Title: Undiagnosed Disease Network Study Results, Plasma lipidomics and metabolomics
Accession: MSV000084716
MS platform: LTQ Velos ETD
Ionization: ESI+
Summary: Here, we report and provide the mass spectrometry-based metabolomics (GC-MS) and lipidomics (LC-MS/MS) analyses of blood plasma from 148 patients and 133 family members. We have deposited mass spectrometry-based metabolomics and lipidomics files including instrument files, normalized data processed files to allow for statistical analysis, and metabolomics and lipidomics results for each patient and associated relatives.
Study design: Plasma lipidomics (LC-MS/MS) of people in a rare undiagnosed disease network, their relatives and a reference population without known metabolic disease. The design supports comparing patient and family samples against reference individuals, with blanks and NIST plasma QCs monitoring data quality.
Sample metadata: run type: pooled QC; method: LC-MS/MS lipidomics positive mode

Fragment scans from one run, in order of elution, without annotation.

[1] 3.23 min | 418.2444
strong (>30%): 401.2313 402.2028
medium (5-30%): 359.2224 384.2392 383.2537 288.2565 331.2146 361.2133 373.2201 123.0583

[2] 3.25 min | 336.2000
strong (>30%): 318.1993 319.1123
medium (5-30%): 277.1575 276.2797 113.1108 300.3487 123.1587 278.3047 131.1251 222.2597

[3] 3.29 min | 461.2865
strong (>30%): 443.1942 444.2462
medium (5-30%): 401.1051 426.3120 403.2706 255.0970 425.2775 329.1788 387.2516 415.2565

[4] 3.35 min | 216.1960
strong (>30%): 100.1169 199.2179 198.1687
medium (5-30%): 158.0060 175.1053 188.1568 156.1264 139.0777 171.0914
weak (<5%): 137.0693

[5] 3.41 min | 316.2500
strong (>30%): 257.2069
medium (5-30%): 85.0787 155.1714 299.1698

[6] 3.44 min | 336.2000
strong (>30%): 318.2096 123.0801 101.0595 222.1495 99.0438 113.0593 164.1076 115.0749 97.0646 314.6923

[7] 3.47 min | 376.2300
strong (>30%): 359.1681 157.0636 99.0369 341.1545
medium (5-30%): 358.3742 97.0496 299.1859 113.0592 169.1025 115.0926

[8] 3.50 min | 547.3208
strong (>30%): 529.2560 530.3596 417.1578
medium (5-30%): 487.2346 459.2350 489.3556 538.5410 512.3256 418.1519 511.3428

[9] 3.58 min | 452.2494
strong (>30%): 434.3312 113.1543 435.3509 99.0436 97.1248 433.3861 123.1602 418.2562 111.0214
medium (5-30%): 157.0981

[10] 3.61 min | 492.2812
strong (>30%): 492.2751 475.3605 433.2715 484.8232 474.7503 363.2726
medium (5-30%): 476.3524 405.2587 307.0910 447.2210

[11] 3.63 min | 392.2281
strong (>30%): 375.2236 374.3510 357.1311
medium (5-30%): 99.0598 113.0383 97.1364 157.0792 115.1472 127.0602 337.0021

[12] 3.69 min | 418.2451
strong (>30%): 401.2367 383.1111
medium (5-30%): 400.4588 341.2516 157.1443 113.0760 99.1050 358.0500 97.1144
weak (<5%): 373.3027

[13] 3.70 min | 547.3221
strong (>30%): 529.2790 530.2975 417.2052
medium (5-30%): 487.1819 512.3053 489.2771 418.2026 459.2482 515.2607 473.2905

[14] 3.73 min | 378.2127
strong (>30%): 361.1938 99.0308 360.1952 248.1568 157.1169 115.0197 113.0252
medium (5-30%): 141.1478 101.0880 343.2527

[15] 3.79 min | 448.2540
strong (>30%): 431.2404 413.3381 430.4495
medium (5-30%): 318.1846 169.0892 115.0333 392.1887 157.0526 371.2248 113.1162

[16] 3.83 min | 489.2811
strong (>30%): 480.8387 471.2257 472.2533 454.2830
medium (5-30%): 429.3012 359.2251 401.3013 453.2699 445.3605 443.3493

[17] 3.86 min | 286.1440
strong (>30%): 201.0167
medium (5-30%): 183.1691 269.1703
weak (<5%): 268.1659

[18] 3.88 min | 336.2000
strong (>30%): 318.2242 319.2343
medium (5-30%): 115.0243 301.1289 276.1772 97.0895 222.1620 157.1370 292.1558 137.0160

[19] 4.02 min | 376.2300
strong (>30%): 359.2107 157.0627 132.1407 99.0395 341.3328
medium (5-30%): 358.4438 133.1353 97.0944 113.1392 169.1362

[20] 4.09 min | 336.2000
strong (>30%): 318.2486 319.1723
medium (5-30%): 276.2545 115.1150 290.2519 292.1841 301.1878 248.2742 123.1220 111.0715

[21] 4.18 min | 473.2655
strong (>30%): 455.2061 456.2687
medium (5-30%): 413.2164 343.2546 438.2407 415.2784 230.2230 437.2417 385.2129 341.0380

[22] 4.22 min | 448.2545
strong (>30%): 392.1537 431.2320
medium (5-30%): 430.3978 318.2708 413.1949 169.0652 157.0801 99.0484 371.2057 97.0675

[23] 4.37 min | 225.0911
strong (>30%): 197.0959 165.0746
medium (5-30%): 207.1098 179.1845
weak (<5%): 193.0833 183.1388 137.0913 167.0811

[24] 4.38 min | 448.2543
strong (>30%): 392.1340 431.2328
medium (5-30%): 391.1583 413.0736 430.4459 318.2157 355.7107 169.1851 123.1629 141.0661

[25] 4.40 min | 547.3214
strong (>30%): 529.3265 530.3818 417.2681
medium (5-30%): 512.3239 487.2791 503.3933 489.3484 459.4382 536.4712 501.3928

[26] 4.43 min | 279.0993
strong (>30%): 261.1418
medium (5-30%): 243.1272 219.1439 221.1264 123.0768 233.1061 109.0222 149.0495 237.1813 191.1179

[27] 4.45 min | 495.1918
strong (>30%): 439.1977
medium (5-30%): 369.2174
weak (<5%): 195.0500 477.3372

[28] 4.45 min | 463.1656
strong (>30%): 407.1025 351.0400
medium (5-30%): 275.0085 463.1636
weak (<5%): 147.1172 177.0318

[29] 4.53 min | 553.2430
strong (>30%): 495.2035
medium (5-30%): 544.1415 535.2955 423.3172 493.2668 465.3004 309.2348
weak (<5%): 544.9813 323.1555 365.1908

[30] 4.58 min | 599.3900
strong (>30%): 298.1890 184.1564 499.3497 536.9283
medium (5-30%): 216.1145 385.2623 581.3858 467.3599 469.2737 582.5129

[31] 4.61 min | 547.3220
strong (>30%): 529.2422 530.2798 417.1133
medium (5-30%): 487.0837 459.2701 512.3153 489.2438 515.3210 503.2572 447.2709

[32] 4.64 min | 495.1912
strong (>30%): 439.1164
medium (5-30%): 369.1602
weak (<5%): 195.0333

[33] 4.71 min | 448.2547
strong (>30%): 431.2507 355.8007 430.3523 318.2280 413.2236
medium (5-30%): 169.0639 99.0608 371.0534 123.1299 115.0769

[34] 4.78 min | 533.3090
strong (>30%): 515.3206 524.8464 516.3420 473.3348 498.3987 403.2885
medium (5-30%): 475.3727 497.3418 445.3152 487.4340

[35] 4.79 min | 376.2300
strong (>30%): 359.1992 157.0626 99.0389 341.1922
medium (5-30%): 320.1714 97.0939 113.0763 123.0991 169.1308 299.1518

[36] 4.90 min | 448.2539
strong (>30%): 355.6852 448.2582 431.2327 392.1719
medium (5-30%): 430.4011 318.1941 391.1477 413.2212 353.2272 169.0721

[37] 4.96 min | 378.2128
strong (>30%): 361.2814 360.2984 99.0505 157.0781 97.0715 115.0314 113.0784 141.1787 123.0857
medium (5-30%): 248.1807

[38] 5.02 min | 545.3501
strong (>30%): 488.0953 527.5171 528.4185
medium (5-30%): 485.2396 478.3576 510.2843 457.3210 415.2106 526.7797 488.8613

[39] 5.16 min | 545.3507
strong (>30%): 545.3522 528.3506 527.4087 488.2408 478.3089
medium (5-30%): 510.4338 478.9299 415.2701 485.0839 487.3972

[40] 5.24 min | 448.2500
strong (>30%): 355.8204
medium (5-30%): 431.2748 430.4989 347.3184 393.0997 169.1647 318.2034
weak (<5%): 413.2538 439.9799 157.0386

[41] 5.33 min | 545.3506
strong (>30%): 478.3696 536.1781
medium (5-30%): 479.2115 537.0022 527.4323 444.9325 321.9695 528.4372
weak (<5%): 472.5320 473.2627

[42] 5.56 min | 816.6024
strong (>30%): 133.0861 272.2589
medium (5-30%): 177.1118 102.0674 124.0809 131.0702 134.0900 90.0630
weak (<5%): 729.8320 673.1312

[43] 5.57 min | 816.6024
strong (>30%): 758.5989 723.5528
medium (5-30%): 757.6529 272.2661
weak (<5%): 714.8661 724.5278

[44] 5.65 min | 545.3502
strong (>30%): 273.2626 272.2585
medium (5-30%): 274.2641 133.0857 367.0781 449.4803 472.2720 247.2289 335.1452 251.8163

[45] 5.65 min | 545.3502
strong (>30%): 273.3016 272.2498
medium (5-30%): 445.3997 446.2635 274.2406 527.4210 459.0876 510.3650
weak (<5%): 483.2702 528.4534

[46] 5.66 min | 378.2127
strong (>30%): 361.2284 360.2587 99.0619 157.0644 115.1030 113.0868
medium (5-30%): 343.2451 359.3709 111.1486 248.2206

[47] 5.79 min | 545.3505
strong (>30%): 445.0615 527.4724 528.4715
medium (5-30%): 536.2115 444.1740 487.4539 446.1412 536.9879 510.4235 526.7960

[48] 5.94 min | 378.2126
strong (>30%): 360.2737 361.2008 99.0678 115.1194 157.0861 97.0809 113.1469 248.2068 123.1145
medium (5-30%): 343.1367

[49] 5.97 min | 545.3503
strong (>30%): 527.3950 526.4646 528.2574 510.4792
medium (5-30%): 184.1188 457.3932 487.2959 445.2617 501.4604 363.2029

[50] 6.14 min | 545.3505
strong (>30%): 528.3217 427.2150 527.3809 453.3465 408.1682 526.2858 487.5309 436.2901 242.2382 424.2552

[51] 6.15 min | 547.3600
strong (>30%): 530.3557 529.4502 528.8040 487.4502
medium (5-30%): 541.3505 512.4028 517.8147 459.3407 451.3296 511.3630

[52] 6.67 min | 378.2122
strong (>30%): 360.2681 361.2422 157.0714 99.0482 115.1301 113.0795
medium (5-30%): 359.3316 141.1134 248.2218 111.0839

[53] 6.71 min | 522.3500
strong (>30%): 184.0737 185.0772
medium (5-30%): 186.0780 522.3498
weak (<5%): 133.0863 504.3387 104.1071 103.0391

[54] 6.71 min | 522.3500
strong (>30%): 504.3723 184.0750
medium (5-30%): 185.0794 186.0621 413.0772 503.4186 422.1520 413.7796
weak (<5%): 502.4052 505.3279

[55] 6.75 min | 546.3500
strong (>30%): 184.0737 104.1070 546.3463 185.0773
medium (5-30%): 186.0779 105.1103 528.3367 527.3340

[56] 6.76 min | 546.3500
strong (>30%): 527.4016 528.3603
medium (5-30%): 184.0700 529.3741 185.0760
weak (<5%): 526.5700 546.3557 186.1592

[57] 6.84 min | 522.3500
strong (>30%): 504.3952 503.4078
medium (5-30%): 184.0781 185.0617 186.0870
weak (<5%): 502.4286

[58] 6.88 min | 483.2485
strong (>30%): 483.2495 184.0737 104.1070
medium (5-30%): 146.9821 337.2747 464.3143
weak (<5%): 185.0775 439.2230 299.2589 258.1108

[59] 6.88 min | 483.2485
strong (>30%): 464.3970 465.3642 184.0925
medium (5-30%): 104.1116
weak (<5%): 359.3339 146.9880 337.3240 185.0687

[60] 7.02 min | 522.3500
strong (>30%): 504.3891
medium (5-30%): 184.1051 461.2295 503.5410 185.0641
weak (<5%): 502.4021 186.0803 505.2569

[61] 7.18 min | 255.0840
strong (>30%): 237.2036 195.0955
medium (5-30%): 209.1339 167.1967 213.1366 236.2794 191.1829 197.0876
weak (<5%): 227.2222 177.1456

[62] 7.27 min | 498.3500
strong (>30%): 184.0735 185.0771 186.0778
weak (<5%): 104.1069 498.3465 480.3352

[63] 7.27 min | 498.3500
strong (>30%): 480.4115 184.0895 479.4341 185.0767
medium (5-30%): 186.0693 478.4650

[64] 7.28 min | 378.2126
strong (>30%): 360.3141 361.2637 99.1343 157.1403 115.1514 111.0710
medium (5-30%): 248.2101 141.1614 343.3108 113.0932

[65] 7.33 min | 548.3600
strong (>30%): 184.0736 548.3607 104.1070 185.0774
medium (5-30%): 186.0778 105.1103 530.3527

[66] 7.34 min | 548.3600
strong (>30%): 529.4427 530.3995 184.0837
medium (5-30%): 185.0773
weak (<5%): 531.3264 528.4037 186.1388

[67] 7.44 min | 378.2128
strong (>30%): 322.0325 147.0207 321.0284
medium (5-30%): 148.0242 165.0310 99.0440 97.0642 242.0671 115.0753 141.0913

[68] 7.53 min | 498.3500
strong (>30%): 184.0737 104.1070 185.0773
medium (5-30%): 186.0780 105.1102 498.3466 480.3356
weak (<5%): 479.3338

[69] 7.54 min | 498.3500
strong (>30%): 479.3487
medium (5-30%): 480.3087 184.0920 185.0639 104.1121
weak (<5%): 105.0975

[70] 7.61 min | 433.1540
strong (>30%): 377.1169 335.1940
medium (5-30%): 321.0481 279.1033 215.1609 271.2103 244.9975 223.0654 415.2106 326.7311

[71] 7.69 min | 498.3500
strong (>30%): 184.0737 104.1070 185.0774 186.0779
medium (5-30%): 498.3466 105.1102 480.3359
weak (<5%): 106.1105

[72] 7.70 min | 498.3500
strong (>30%): 480.3925 479.4288 184.1132
medium (5-30%): 185.0692 104.1189 186.0678 478.5244
weak (<5%): 105.1130

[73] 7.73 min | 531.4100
strong (>30%): 184.0737 104.1070 185.0774
medium (5-30%): 186.0780 105.1103 513.3957 512.3939

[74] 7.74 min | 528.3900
strong (>30%): 184.0738 104.1071 528.3943
medium (5-30%): 510.3839
weak (<5%): 345.3282

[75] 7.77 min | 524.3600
strong (>30%): 506.3994 505.4091 184.0554
medium (5-30%): 185.0533 186.0527
weak (<5%): 504.5509

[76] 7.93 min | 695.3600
strong (>30%): 686.6437 677.6499 638.4591 635.5007 678.4426 565.3445 656.7488
medium (5-30%): 465.4427 637.3981 509.2362

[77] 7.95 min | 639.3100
strong (>30%): 583.2501 527.1875
medium (5-30%): 582.2468 639.3123 526.1846 394.0901 395.0925
weak (<5%): 393.0868 337.0242 338.0273

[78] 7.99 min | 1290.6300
strong (>30%): 1230.5256 1273.4255 1229.5199 1259.8955 1098.7207 809.4188 846.3802 1046.4393 1116.4614 654.5618

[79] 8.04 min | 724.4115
strong (>30%): 707.5153 706.5065 617.9960 517.4319 574.4526 689.5914 674.9883 715.8317 664.4460 665.3972

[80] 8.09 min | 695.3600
strong (>30%): 184.0735
medium (5-30%): 123.0422 363.1689 334.8728 498.8270 102.0214 548.8241 157.1042 598.3439 194.2508

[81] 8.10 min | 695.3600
strong (>30%): 677.3760 635.0459 678.5236 565.4365
medium (5-30%): 607.3596 637.4791 507.2561 451.2995 184.0995 651.1790

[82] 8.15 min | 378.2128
strong (>30%): 360.3170 361.3067 99.0881 195.1100 157.0724 97.0810 196.1332
medium (5-30%): 141.1253 248.1900 111.0917

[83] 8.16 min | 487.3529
strong (>30%): 469.3644
medium (5-30%): 346.3392
weak (<5%): 470.3825 431.3000 426.4669 399.3008

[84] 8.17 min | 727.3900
strong (>30%): 669.3320 727.3858 613.2703
medium (5-30%): 369.1834
weak (<5%): 557.2048 123.0420

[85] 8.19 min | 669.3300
strong (>30%): 613.2711 669.3334 369.1836 557.2085
medium (5-30%): 313.1209 614.2754
weak (<5%): 283.1104 181.0266 370.1872 245.0946

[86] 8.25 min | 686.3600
strong (>30%): 669.4379
medium (5-30%): 668.7707 651.3875
weak (<5%): 386.1357 401.3116 431.1917 395.2701 667.9294 628.4321 627.4890

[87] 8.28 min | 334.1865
strong (>30%): 317.1672 316.2737
medium (5-30%): 101.1104 215.1451 171.0893 169.0693 113.0967 157.1308 115.1535 299.2216

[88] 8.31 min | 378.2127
strong (>30%): 360.2145 361.1971 319.1971 99.0146 157.0963 318.1813
medium (5-30%): 195.0494 101.0372 115.1230 97.1199

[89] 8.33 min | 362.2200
strong (>30%): 345.2065 344.3726
medium (5-30%): 113.0932 303.3189 302.1837 99.1116 123.1437 327.2093 115.1174 157.1870

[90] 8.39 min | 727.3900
strong (>30%): 669.3699
medium (5-30%): 709.4982 597.3207 425.2354 667.5576 683.4447 639.4461 653.2994 710.5476 483.3433

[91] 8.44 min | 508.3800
strong (>30%): 104.0787 490.3564
medium (5-30%): 489.4154 491.2904 449.3221 184.0040 448.3645 431.3453 447.3854 473.2864

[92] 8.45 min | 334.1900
strong (>30%): 317.1758 316.2524
medium (5-30%): 97.0643 101.1079 171.0943 99.1365 169.1107 215.1282 115.1144 113.1264

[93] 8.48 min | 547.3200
strong (>30%): 529.3887
medium (5-30%): 487.2262 530.2821 433.3358 528.5121 511.4415 459.2800 489.2694 417.2602 488.3870

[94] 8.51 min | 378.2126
strong (>30%): 319.2065 378.2182 360.2697
medium (5-30%): 361.2700 99.0514 157.0413 343.2319 113.0358 195.1842 359.4233

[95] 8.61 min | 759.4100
strong (>30%): 283.2639 401.2095 284.2673 701.3595
medium (5-30%): 133.0863 245.0943 241.0632
weak (<5%): 177.1127 371.1978 301.1568

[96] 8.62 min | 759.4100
strong (>30%): 701.4290 741.6489
medium (5-30%): 742.5986 283.2584 284.2681 740.9800

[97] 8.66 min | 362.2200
strong (>30%): 345.2051 344.3334
medium (5-30%): 99.0685 302.1579 113.1543 97.0994 157.1724 327.2890 123.0672 343.4157

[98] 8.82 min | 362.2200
strong (>30%): 345.2033 344.3452
medium (5-30%): 99.0781 113.0624 97.0836 327.2321 157.0880 115.1268 302.2187 123.1430

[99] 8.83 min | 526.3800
strong (>30%): 508.4204 184.0655 185.0479
medium (5-30%): 509.4176 507.4629 186.0544
weak (<5%): 506.4518 327.2942 283.2648

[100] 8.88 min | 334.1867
strong (>30%): 317.1664 316.2386
medium (5-30%): 299.2335 215.1792 115.1441 171.1544 157.0478 168.9968 167.0938 123.0634
